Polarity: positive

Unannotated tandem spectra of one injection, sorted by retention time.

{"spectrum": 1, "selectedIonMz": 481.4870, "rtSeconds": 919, "peak_list": [[88.0802, 262], [240.2410, 999], [241.2428, 111], [242.2555, 282], [243.2602, 52]]}

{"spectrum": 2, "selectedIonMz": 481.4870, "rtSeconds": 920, "peak_list": [[88.0798, 318], [240.2404, 999], [241.2434, 143], [242.2565, 307], [243.2582, 45]]}

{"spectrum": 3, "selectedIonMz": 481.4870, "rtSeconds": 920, "peak_list": [[88.0804, 295], [240.2407, 999], [241.2431, 148], [242.2558, 366]]}

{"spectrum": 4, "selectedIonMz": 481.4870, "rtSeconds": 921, "peak_list": [[88.0808, 258], [240.2407, 999], [241.2409, 132], [242.2557, 324], [243.2592, 54]]}

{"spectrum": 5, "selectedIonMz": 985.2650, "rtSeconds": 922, "peak_list": [[147.0711, 9], [223.0889, 5], [281.0605, 7], [343.0191, 7], [357.0864, 5], [985.2607, 999]]}

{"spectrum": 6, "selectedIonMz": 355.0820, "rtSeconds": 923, "peak_list": [[73.0522, 533], [88.0252, 341], [116.0565, 202], [222.9411, 140], [224.9436, 145], [250.9775, 999], [251.9731, 245], [252.9586, 293], [254.9497, 108], [267.0102, 643]]}

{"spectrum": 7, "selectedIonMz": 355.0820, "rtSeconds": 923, "peak_list": [[73.0515, 999], [74.0522, 186], [116.0591, 212], [222.9445, 250], [250.9740, 999], [251.9784, 541], [252.9524, 480], [267.0110, 532], [268.9836, 122], [269.0094, 110]]}

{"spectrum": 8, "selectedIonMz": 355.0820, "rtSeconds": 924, "peak_list": [[73.0514, 467], [88.0255, 232], [116.0611, 159], [250.9769, 853], [251.9823, 319], [252.9600, 405], [254.9480, 256], [256.9181, 282], [267.0093, 999], [269.0035, 338]]}

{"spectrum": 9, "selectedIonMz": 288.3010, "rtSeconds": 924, "peak_list": [[70.0685, 276], [88.0802, 999], [102.0958, 160], [106.0918, 806], [178.9691, 165], [179.0080, 108], [205.0237, 216], [250.9776, 219], [268.9814, 143], [270.2837, 102]]}

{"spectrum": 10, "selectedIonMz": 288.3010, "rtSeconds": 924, "peak_list": [[70.0700, 380], [71.0895, 232], [88.0795, 999], [106.0915, 782], [222.9420, 215], [224.9134, 202], [248.9963, 393], [270.2864, 277], [271.2982, 176], [288.2998, 622]]}

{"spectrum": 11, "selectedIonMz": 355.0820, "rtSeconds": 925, "peak_list": [[73.0511, 720], [74.0526, 343], [87.0471, 290], [88.0271, 303], [116.0553, 213], [250.9776, 999], [251.9794, 276], [252.9638, 486], [253.9542, 229], [267.0042, 433]]}

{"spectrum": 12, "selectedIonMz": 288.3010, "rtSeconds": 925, "peak_list": [[68.0527, 170], [70.0697, 692], [88.0803, 999], [102.0937, 87], [106.0926, 647], [204.9862, 97], [222.9387, 178], [250.9772, 335], [252.9516, 157], [288.3016, 650]]}
